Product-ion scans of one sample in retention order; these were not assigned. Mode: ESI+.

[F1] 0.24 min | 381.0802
> 163.969:38
> 181.979:62
> 199.989:113
> 200.042:45
> 203.052:999
> 204.055:41
> 218.001:28
> 223.990:67
> 242.000:103
> 284.009:22
> 381.081:42

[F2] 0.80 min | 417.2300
> 84.044:31
> 84.080:35
> 91.054:54
> 119.049:107
> 128.081:38
> 129.065:49
> 129.101:280
> 136.075:999
> 137.078:83
> 146.091:41
> 147.044:79
> 169.133:169
> 181.097:103
> 189.123:29
> 197.129:68
> 202.086:33
> 211.120:31
> 239.115:39
> 239.150:79
> 240.135:122
> 286.176:94
> 414.271:26

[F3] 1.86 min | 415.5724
> 70.065:44
> 72.081:43
> 84.080:105
> 104.051:33
> 129.101:999
> 130.085:70
> 130.104:77
> 147.113:129
> 157.097:42
> 173.094:37
> 201.084:55
> 216.133:122
> 226.154:41
> 228.130:36
> 228.171:30
> 240.130:33
> 244.165:249
> 245.167:34
> 297.193:54
> 315.201:91
> 357.207:33
> 384.225:33

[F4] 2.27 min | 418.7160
> 86.096:45
> 91.054:65
> 119.049:89
> 136.074:999
> 137.077:92
> 145.059:50
> 158.089:54
> 159.092:64
> 159.111:118
> 171.111:72
> 175.118:159
> 178.085:69
> 188.070:108
> 189.074:43
> 201.123:56
> 214.118:42
> 223.107:87
> 233.092:47
> 251.104:59
> 259.138:101
> 356.191:121
> 373.220:126

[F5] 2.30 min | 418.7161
> 86.095:55
> 91.052:24
> 102.054:23
> 110.069:69
> 112.086:25
> 115.087:29
> 119.047:36
> 120.079:65
> 129.100:59
> 136.075:999
> 137.077:149
> 143.116:33
> 148.061:27
> 159.092:42
> 165.052:52
> 171.112:32
> 187.110:26
> 188.070:48
> 207.112:100
> 208.114:36
> 303.147:32
> 345.145:36

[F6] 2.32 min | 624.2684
> 70.065:42
> 136.075:634
> 137.077:54
> 157.096:125
> 159.076:76
> 177.086:162
> 185.091:250
> 186.094:22
> 187.070:77
> 233.128:26
> 256.129:48
> 261.122:24
> 274.139:999
> 275.141:131
> 350.134:50
> 437.202:72
> 540.004:22
> 622.027:201

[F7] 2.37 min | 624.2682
> 70.065:62
> 136.075:736
> 137.078:66
> 157.096:146
> 159.075:90
> 177.086:185
> 185.091:270
> 186.094:24
> 187.070:85
> 233.128:27
> 256.128:49
> 261.122:24
> 274.139:999
> 275.142:124
> 350.134:46
> 437.202:75
> 540.004:22
> 622.027:219

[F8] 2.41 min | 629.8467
> 84.080:72
> 129.101:999
> 130.049:33
> 130.104:79
> 136.075:235
> 141.100:57
> 147.076:61
> 169.097:80
> 200.139:219
> 207.112:135
> 235.107:55
> 240.134:110
> 315.165:67
> 339.202:39
> 363.202:44
> 448.750:141
> 449.253:59
> 495.299:53
> 512.796:143
> 513.298:78
> 558.297:47
> 629.847:417

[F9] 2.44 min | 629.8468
> 84.079:62
> 127.085:72
> 129.101:999
> 130.048:38
> 130.104:60
> 136.074:204
> 141.101:48
> 147.076:43
> 155.080:50
> 169.095:53
> 200.138:192
> 207.113:107
> 235.108:48
> 240.134:76
> 258.182:45
> 315.164:44
> 363.198:45
> 448.747:96
> 495.297:48
> 512.798:77
> 513.297:54
> 629.847:294

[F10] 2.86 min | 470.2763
> 84.080:41
> 86.096:39
> 91.053:38
> 110.070:42
> 119.048:79
> 129.101:227
> 132.101:90
> 136.074:999
> 137.078:68
> 146.092:37
> 147.043:81
> 169.132:187
> 181.096:177
> 197.127:109
> 203.138:57
> 231.123:41
> 239.113:36
> 239.149:92
> 240.133:112
> 268.165:73
> 292.128:79
> 399.258:75

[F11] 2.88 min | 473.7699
> 86.095:36
> 91.053:34
> 119.048:65
> 129.065:32
> 129.101:214
> 132.101:87
> 136.075:999
> 137.078:94
> 146.091:33
> 147.043:83
> 169.132:190
> 181.096:183
> 197.128:114
> 202.085:32
> 203.138:64
> 239.113:31
> 239.149:87
> 240.134:113
> 268.166:82
> 275.101:32
> 292.128:73
> 399.259:74

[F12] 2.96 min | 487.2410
> 91.053:40
> 115.085:37
> 119.048:86
> 120.079:53
> 129.101:138
> 136.075:999
> 137.078:101
> 147.043:104
> 165.054:56
> 181.096:138
> 182.081:65
> 198.123:46
> 226.117:118
> 239.149:66
> 240.133:71
> 247.106:38
> 292.128:133
> 293.113:67
> 387.201:41
> 390.165:130
> 404.229:60
> 407.191:126

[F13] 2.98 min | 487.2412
> 70.065:37
> 91.053:48
> 115.085:40
> 119.048:88
> 120.080:60
> 129.101:185
> 136.075:999
> 137.078:101
> 147.043:101
> 165.054:55
> 181.096:134
> 182.080:59
> 198.123:47
> 226.118:109
> 239.149:68
> 240.134:72
> 247.106:36
> 292.128:126
> 293.113:64
> 390.165:111
> 404.228:54
> 407.191:105

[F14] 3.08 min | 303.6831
> 70.064:48
> 84.043:42
> 84.079:40
> 86.096:49
> 93.069:25
> 103.053:181
> 112.085:63
> 115.085:32
> 120.079:999
> 121.084:75
> 129.101:186
> 132.101:39
> 140.081:35
> 143.117:28
> 157.107:40
> 180.102:45
> 185.102:42
> 228.101:47
> 240.136:32
> 245.126:38
> 258.158:24
> 287.149:131

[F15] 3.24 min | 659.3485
> 70.066:35
> 120.081:31
> 129.104:66
> 136.077:43
> 143.119:23
> 169.098:36
> 171.114:57
> 217.136:230
> 218.139:35
> 245.117:999
> 246.120:123
> 268.168:97
> 316.169:30
> 387.243:36
> 392.186:77
> 393.192:23
> 415.242:40
> 447.230:26
> 489.240:170
> 490.244:48
> 560.278:34
> 659.347:27

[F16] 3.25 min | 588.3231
> 70.067:94
> 120.084:68
> 166.091:284
> 167.095:30
> 169.139:855
> 170.142:96
> 181.103:169
> 197.135:694
> 198.138:84
> 199.114:37
> 209.099:229
> 229.126:31
> 263.148:999
> 264.151:173
> 298.186:45
> 308.171:30
> 326.182:619
> 327.186:102
> 374.184:112
> 392.195:103
> 423.238:34
> 588.323:247

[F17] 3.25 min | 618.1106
> 70.067:149
> 86.099:257
> 115.090:175
> 129.106:456
> 136.079:122
> 169.139:212
> 173.134:999
> 197.135:107
> 198.131:201
> 201.130:274
> 216.105:219
> 216.141:178
> 226.126:465
> 233.136:140
> 240.143:116
> 323.663:123
> 354.225:244
> 356.205:119
> 425.266:258
> 524.336:174
> 540.025:133
> 549.264:107

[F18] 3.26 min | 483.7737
> 72.083:67
> 84.084:154
> 86.099:65
> 103.057:75
> 110.074:56
> 120.084:999
> 121.087:105
> 129.106:448
> 136.079:152
> 140.111:47
> 166.091:381
> 167.094:53
> 171.082:48
> 173.134:87
> 185.135:61
> 186.130:66
> 217.089:51
> 217.140:99
> 226.127:51
> 245.136:56
> 253.127:69
> 403.743:50

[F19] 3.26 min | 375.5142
> 70.067:166
> 84.047:156
> 84.083:440
> 86.099:843
> 110.074:144
> 112.090:165
> 115.091:217
> 116.074:124
> 120.085:592
> 129.106:999
> 132.105:131
> 136.080:624
> 143.122:109
> 146.122:110
> 181.104:138
> 183.120:175
> 199.185:130
> 201.131:452
> 225.177:157
> 240.144:120
> 253.174:553
> 270.204:123

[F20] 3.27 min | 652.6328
> 70.067:170
> 105.069:143
> 129.106:460
> 130.054:903
> 147.081:999
> 169.139:194
> 183.155:166
> 198.130:193
> 216.105:396
> 216.142:335
> 226.126:465
> 303.141:141
> 354.226:307
> 370.732:177
> 425.267:267
> 480.238:138
> 497.265:145
> 524.337:183
> 530.312:365
> 632.397:201
> 643.400:399
> 644.402:151

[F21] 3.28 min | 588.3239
> 70.067:92
> 120.084:84
> 166.092:298
> 167.095:31
> 169.139:890
> 170.142:99
> 181.103:177
> 197.135:728
> 198.138:86
> 199.114:42
> 209.099:241
> 210.102:30
> 227.111:29
> 229.126:34
> 263.148:999
> 264.151:165
> 298.187:43
> 326.183:582
> 327.185:104
> 374.184:91
> 392.196:84
> 588.323:204

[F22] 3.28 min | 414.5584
> 70.068:170
> 84.047:324
> 84.083:170
> 86.099:414
> 88.042:168
> 102.057:224
> 110.074:999
> 120.084:204
> 129.106:796
> 136.044:267
> 139.054:200
> 157.066:173
> 166.067:156
> 176.124:253
> 181.067:354
> 197.135:200
> 199.079:164
> 217.089:460
> 226.126:237
> 235.125:212
> 244.138:172
> 263.148:911

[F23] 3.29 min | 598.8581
> 70.067:166
> 84.047:162
> 84.083:159
> 86.099:157
> 110.075:183
> 129.106:999
> 130.054:623
> 136.080:182
> 147.081:577
> 169.139:182
> 183.155:150
> 197.136:137
> 198.132:199
> 216.143:384
> 226.126:405
> 297.203:183
> 315.213:284
> 354.227:180
> 369.262:136
> 425.266:197
> 428.302:180
> 497.266:131

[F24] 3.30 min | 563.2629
> 120.083:999
> 121.086:85
> 136.078:833
> 137.081:76
> 165.058:40
> 182.085:156
> 207.117:690
> 208.120:89
> 235.113:265
> 236.116:38
> 283.150:111
> 284.154:22
> 311.146:29
> 329.157:313
> 330.160:64
> 382.185:24

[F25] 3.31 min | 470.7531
> 70.067:46
> 84.046:40
> 101.073:33
> 119.051:45
> 123.046:30
> 136.078:999
> 137.081:99
> 165.058:130
> 182.085:146
> 183.153:318
> 184.156:37
> 199.112:33
> 211.149:141
> 235.149:214
> 236.151:34
> 247.113:94
> 263.144:41
> 268.171:148
> 292.135:51
> 293.120:80
> 351.211:82
> 369.222:51

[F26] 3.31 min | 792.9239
> 129.104:318
> 132.079:249
> 200.107:690
> 235.113:253
> 240.140:271
> 243.114:739
> 243.138:556
> 245.118:400
> 328.169:398
> 371.201:357
> 372.161:443
> 382.184:268
> 399.210:277
> 486.232:256
> 503.258:342
> 528.253:263
> 585.312:999
> 586.315:348
> 659.350:254
> 662.851:257
> 727.379:288
> 792.924:571

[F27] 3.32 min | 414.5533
> 70.067:176
> 84.046:156
> 84.082:344
> 86.098:427
> 88.040:123
> 102.057:100
> 110.073:394
> 120.083:273
> 129.105:999
> 136.078:797
> 143.121:182
> 165.058:214
> 171.116:118
> 176.122:97
> 181.137:98
> 182.084:166
> 183.151:156
> 197.134:118
> 197.170:123
> 217.085:132
> 254.154:119
> 263.144:243

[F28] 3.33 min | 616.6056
> 70.066:195
> 84.045:161
> 101.072:172
> 129.103:999
> 169.136:211
> 183.152:200
> 198.127:238
> 200.105:430
> 201.090:367
> 216.137:627
> 218.116:182
> 226.122:441
> 256.170:145
> 297.196:222
> 315.207:410
> 354.219:310
> 369.255:180
> 425.258:281
> 428.294:343
> 497.255:176
> 524.327:260
> 525.338:184

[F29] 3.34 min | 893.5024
> 129.103:262
> 216.101:257
> 216.136:210
> 218.116:102
> 226.121:232
> 303.135:128
> 354.218:262
> 425.257:137
> 431.230:129
> 524.326:194
> 530.301:316
> 632.383:375
> 632.885:228
> 633.387:120
> 643.386:283
> 644.392:114
> 681.919:319
> 682.419:297
> 682.921:114
> 839.512:249
> 840.512:119
> 893.501:999

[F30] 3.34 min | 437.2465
> 70.066:102
> 86.097:167
> 110.072:35
> 120.082:62
> 129.103:50
> 136.077:182
> 137.080:23
> 166.089:21
> 181.098:46
> 183.151:999
> 184.155:28
> 185.167:21
> 197.131:24
> 199.183:101
> 211.147:382
> 227.179:42
> 231.173:103
> 256.170:27
> 324.233:37

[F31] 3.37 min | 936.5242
> 129.102:62
> 147.077:47
> 173.130:110
> 201.125:82
> 226.120:112
> 354.217:166
> 357.217:49
> 425.254:80
> 524.324:104
> 622.814:42
> 730.416:85
> 732.439:216
> 732.940:162
> 733.442:64
> 781.974:244
> 782.475:207
> 782.977:107
> 843.500:100
> 844.504:43
> 884.470:50
> 884.971:51
> 936.524:999

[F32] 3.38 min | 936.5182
> 129.102:74
> 147.076:59
> 173.128:139
> 201.124:96
> 226.119:140
> 354.215:204
> 357.214:64
> 425.252:99
> 524.321:115
> 622.809:54
> 730.412:98
> 732.435:237
> 732.937:177
> 733.435:79
> 781.970:271
> 782.470:227
> 782.971:101
> 843.497:112
> 844.500:56
> 884.467:52
> 884.967:53
> 936.519:999

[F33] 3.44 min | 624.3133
> 84.043:32
> 86.095:52
> 101.070:37
> 110.070:35
> 129.101:36
> 132.100:88
> 173.127:38
> 199.070:24
> 217.080:112
> 217.132:43
> 219.132:103
> 245.075:135
> 245.126:30
> 316.164:35
> 358.160:35
> 475.991:23
> 477.987:47
> 490.241:29
> 540.003:107
> 558.013:35
> 598.306:31
> 622.025:999

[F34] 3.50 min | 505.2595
> 70.064:131
> 86.094:88
> 102.053:28
> 120.078:88
> 129.100:34
> 136.073:27
> 166.084:175
> 197.125:75
> 199.105:999
> 200.108:115
> 215.136:263
> 216.139:30
> 227.099:967
> 228.102:112
> 243.131:78
> 279.167:123
> 280.169:30
> 340.183:150
> 341.185:37
> 358.193:26
> 398.246:27
> 505.259:79

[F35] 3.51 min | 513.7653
> 70.064:85
> 110.069:118
> 120.078:99
> 127.084:58
> 136.073:999
> 137.076:98
> 155.078:336
> 156.074:617
> 183.146:181
> 217.130:484
> 218.133:73
> 235.140:277
> 240.166:66
> 245.124:148
> 252.130:149
> 269.156:62
> 337.218:344
> 338.221:79
> 365.212:194
> 366.209:201
> 423.228:220
> 424.230:51

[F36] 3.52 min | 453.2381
> 86.094:650
> 87.053:265
> 102.053:435
> 120.077:443
> 129.099:264
> 157.057:504
> 171.073:358
> 175.116:466
> 181.057:345
> 199.068:383
> 200.136:657
> 216.094:759
> 226.078:342
> 227.063:290
> 228.129:262
> 244.089:484
> 253.161:588
> 288.198:625
> 305.156:692
> 322.181:999
> 435.264:953
> 436.267:262

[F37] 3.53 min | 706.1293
> 70.063:233
> 86.094:278
> 129.099:667
> 130.047:640
> 136.072:247
> 144.063:492
> 147.073:697
> 161.089:495
> 169.131:227
> 173.125:999
> 180.098:273
> 183.145:229
> 197.124:235
> 198.121:220
> 201.120:414
> 216.130:241
> 226.115:934
> 303.164:241
> 354.208:304
> 389.175:205
> 520.271:474
> 524.310:233

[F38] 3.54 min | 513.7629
> 70.063:94
> 110.068:115
> 120.077:110
> 127.083:53
> 136.072:999
> 137.075:95
> 155.077:323
> 156.073:602
> 183.145:180
> 217.128:435
> 218.132:65
> 235.139:241
> 240.165:66
> 245.122:123
> 252.128:140
> 269.155:71
> 337.216:316
> 338.219:59
> 365.211:168
> 366.208:176
> 423.226:198
> 424.227:51

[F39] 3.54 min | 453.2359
> 84.078:249
> 86.094:474
> 102.053:219
> 110.067:259
> 120.077:598
> 129.098:999
> 136.072:597
> 157.057:272
> 159.085:180
> 166.081:206
> 175.114:301
> 181.056:190
> 188.066:212
> 199.067:282
> 200.137:284
> 216.093:371
> 221.126:207
> 253.160:189
> 288.197:270
> 305.154:306
> 322.180:443
> 435.261:450

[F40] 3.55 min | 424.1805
> 120.077:42
> 124.072:133
> 180.098:999
> 181.101:112
> 188.067:20
> 303.163:149
> 304.166:21

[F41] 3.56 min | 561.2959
> 84.042:163
> 84.078:235
> 86.094:626
> 110.067:722
> 120.077:637
> 129.099:999
> 130.062:151
> 136.072:818
> 159.088:547
> 173.124:147
> 183.144:201
> 185.162:193
> 188.066:894
> 189.068:179
> 197.124:174
> 201.117:181
> 205.093:235
> 217.129:174
> 226.113:213
> 227.099:166
> 263.132:215
> 360.181:190

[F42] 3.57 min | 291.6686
> 70.064:56
> 86.095:60
> 103.052:108
> 112.084:110
> 115.084:38
> 120.078:999
> 121.081:85
> 138.062:33
> 140.079:28
> 143.078:34
> 157.104:26
> 166.083:36
> 183.145:26
> 185.100:118
> 194.114:76
> 211.140:68
> 217.130:33
> 253.161:402
> 254.163:51
> 259.151:100
> 270.187:37
> 276.178:24

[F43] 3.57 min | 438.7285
> 70.064:58
> 84.079:121
> 104.050:52
> 129.099:80
> 130.062:40
> 132.078:53
> 144.078:69
> 146.057:315
> 159.088:249
> 170.056:38
> 181.130:71
> 183.145:95
> 185.089:38
> 188.067:999
> 189.070:119
> 205.093:136
> 212.136:42
> 230.146:43
> 287.165:37
> 331.192:61
> 374.233:61
> 386.233:88

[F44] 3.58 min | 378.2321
> 72.080:38
> 91.052:45
> 103.051:32
> 119.047:61
> 120.078:999
> 121.081:52
> 136.072:212
> 137.076:27
> 180.100:21
> 219.145:175
> 231.167:28
> 233.100:25
> 299.133:29
> 313.135:29
> 321.145:38
> 363.653:21

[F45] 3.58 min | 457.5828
> 70.063:100
> 72.079:81
> 84.079:268
> 86.094:466
> 110.068:156
> 120.078:270
> 129.099:999
> 136.073:651
> 159.088:158
> 173.125:145
> 181.092:71
> 185.163:71
> 187.140:140
> 197.124:75
> 199.174:78
> 201.119:76
> 217.079:71
> 221.099:74
> 233.122:112
> 240.132:109
> 292.161:77
> 437.242:95

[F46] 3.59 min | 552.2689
> 84.043:40
> 101.069:49
> 136.074:999
> 137.077:95
> 141.064:42
> 165.052:117
> 182.079:182
> 183.147:255
> 211.142:136
> 247.105:88
> 268.163:156
> 269.122:36
> 292.126:108
> 293.111:146
> 299.136:538
> 300.139:101
> 310.136:34
> 327.131:277
> 328.134:61
> 351.200:121
> 369.211:62
> 426.198:45

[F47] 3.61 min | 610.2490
> 124.074:67
> 180.100:999
> 181.103:124
> 189.031:22
> 303.168:531
> 304.171:103
> 308.087:32

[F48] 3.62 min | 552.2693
> 86.095:42
> 101.069:58
> 120.079:44
> 136.074:999
> 137.078:111
> 141.064:48
> 165.053:124
> 180.100:51
> 182.079:183
> 183.147:271
> 211.141:121
> 247.105:90
> 268.163:133
> 292.126:110
> 293.111:130
> 299.136:480
> 300.139:93
> 327.130:229
> 328.133:44
> 351.199:110
> 369.210:61
> 426.199:50

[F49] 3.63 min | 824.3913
> 120.079:82
> 195.111:64
> 216.096:41
> 217.080:50
> 226.116:111
> 234.107:55
> 278.147:67
> 296.158:75
> 314.133:43
> 323.169:113
> 331.158:305
> 332.161:51
> 367.231:52
> 395.225:108
> 428.210:999
> 429.212:216
> 430.215:46
> 526.263:95
> 580.751:73
> 673.331:46
> 685.819:70
> 686.320:54

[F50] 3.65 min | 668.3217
> 70.064:31
> 120.079:95
> 136.074:148
> 199.105:265
> 200.108:28
> 227.100:450
> 228.103:55
> 243.131:170
> 244.134:23
> 261.141:90
> 283.141:167
> 284.144:33
> 311.136:52
> 340.183:50
> 358.194:999
> 359.196:198
> 360.198:23
> 521.255:43

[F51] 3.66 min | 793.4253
> 120.079:339
> 129.100:330
> 136.074:175
> 182.078:157
> 183.147:407
> 211.141:227
> 244.126:520
> 292.126:618
> 293.111:519
> 310.136:573
> 339.199:397
> 341.179:519
> 478.225:167
> 520.271:586
> 521.273:198
> 568.326:163
> 582.320:162
> 591.307:264
> 662.344:165
> 702.890:171
> 703.391:164
> 793.426:999

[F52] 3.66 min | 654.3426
> 70.064:30
> 120.079:26
> 129.100:25
> 136.073:343
> 137.077:33
> 159.089:32
> 180.100:30
> 183.147:24
> 197.126:20
> 229.152:999
> 230.154:122
> 299.135:517
> 300.138:95
> 315.141:24
> 327.130:325
> 328.133:68
> 328.220:52
> 344.179:47
> 426.197:27

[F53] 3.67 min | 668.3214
> 70.064:43
> 120.079:117
> 136.073:181
> 197.126:21
> 199.105:316
> 200.108:33
> 227.100:501
> 228.103:57
> 243.131:200
> 244.134:27
> 245.111:24
> 261.141:100
> 283.141:178
> 284.143:36
> 311.135:52
> 340.182:50
> 358.193:999
> 359.196:197
> 360.198:25
> 521.254:43

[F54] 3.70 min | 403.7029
> 70.064:159
> 72.079:33
> 103.052:37
> 120.079:999
> 121.081:87
> 136.073:150
> 141.100:140
> 148.058:35
> 153.100:31
> 169.094:118
> 217.131:198
> 219.146:410
> 220.150:56
> 222.124:40
> 227.100:45
> 245.110:312
> 246.113:37
> 247.141:259
> 248.143:38
> 300.167:59
> 318.176:56
> 321.190:32

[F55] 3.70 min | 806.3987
> 120.078:73
> 169.095:61
> 217.130:145
> 219.146:80
> 245.110:999
> 246.114:120
> 247.140:110
> 288.167:34
> 296.157:34
> 316.162:85
> 318.177:80
> 392.178:97
> 415.229:62
> 420.223:25
> 489.229:394
> 490.231:114
> 534.301:56
> 560.264:143
> 561.266:46
> 562.294:86
> 563.298:33
> 806.399:145

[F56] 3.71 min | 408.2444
> 72.080:23
> 86.096:42
> 119.048:44
> 120.079:340
> 121.081:26
> 130.062:27
> 136.073:999
> 137.077:94
> 146.116:117
> 175.082:35
> 180.103:22
> 190.121:32
> 201.120:42
> 234.121:44
> 235.143:158
> 236.145:22
> 245.182:34
> 263.137:44
> 277.150:20

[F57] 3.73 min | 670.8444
> 70.064:132
> 110.069:176
> 120.078:130
> 136.073:840
> 155.079:163
> 217.130:999
> 218.134:154
> 235.140:582
> 245.125:376
> 252.106:157
> 263.135:274
> 337.219:201
> 358.192:98
> 365.214:131
> 417.722:356
> 418.224:177
> 470.229:344
> 474.277:115
> 502.271:198
> 539.781:312
> 540.282:221
> 616.313:95

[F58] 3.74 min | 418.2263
> 84.043:85
> 86.095:206
> 120.078:105
> 129.100:55
> 130.062:118
> 132.078:64
> 132.099:122
> 136.073:999
> 137.076:102
> 143.114:53
> 159.089:377
> 170.057:126
> 171.109:97
> 186.124:85
> 187.084:112
> 193.095:83
> 197.125:122
> 213.135:88
> 241.130:86
> 243.131:134
> 258.156:122
> 334.172:91

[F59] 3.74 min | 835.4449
> 136.073:724
> 240.094:180
> 242.146:190
> 243.130:380
> 258.105:145
> 260.157:265
> 334.172:925
> 335.175:183
> 354.162:99
> 371.188:267
> 372.175:125
> 389.198:199
> 419.260:226
> 447.254:213
> 463.212:245
> 502.281:93
> 548.302:149
> 576.296:356
> 577.299:130
> 704.352:282
> 705.353:126
> 835.445:999

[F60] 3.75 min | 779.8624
> 70.064:56
> 120.078:81
> 136.073:262
> 157.094:136
> 166.083:115
> 183.146:100
> 185.089:261
> 211.141:74
> 235.140:257
> 253.114:194
> 263.135:116
> 268.161:69
> 332.156:68
> 350.166:999
> 351.169:221
> 360.186:36
> 369.207:84
> 421.202:83
> 479.254:40
> 497.264:130
> 632.332:43
> 660.323:79

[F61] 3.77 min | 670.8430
> 86.095:188
> 110.069:124
> 120.078:201
> 129.099:210
> 136.073:438
> 173.125:625
> 183.147:100
> 201.120:999
> 217.130:334
> 227.096:110
> 233.162:110
> 235.139:143
> 245.124:201
> 270.115:346
> 300.185:474
> 337.217:203
> 358.190:136
> 365.214:116
> 502.271:121
> 521.255:104
> 634.323:516
> 635.324:209

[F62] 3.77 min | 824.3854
> 120.078:121
> 195.109:86
> 226.115:157
> 233.160:73
> 261.156:64
> 278.145:85
> 296.155:99
> 323.167:156
> 331.156:349
> 332.159:66
> 367.228:71
> 377.213:63
> 395.223:152
> 428.208:999
> 429.209:230
> 430.208:59
> 442.223:202
> 526.261:130
> 580.747:70
> 685.810:78
> 686.317:57
> 798.322:69

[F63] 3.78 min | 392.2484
> 86.095:170
> 103.052:28
> 120.078:999
> 121.081:96
> 233.161:194
> 234.164:26
> 245.182:58

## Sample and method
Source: Mus musculus
Instrument: impact
Method: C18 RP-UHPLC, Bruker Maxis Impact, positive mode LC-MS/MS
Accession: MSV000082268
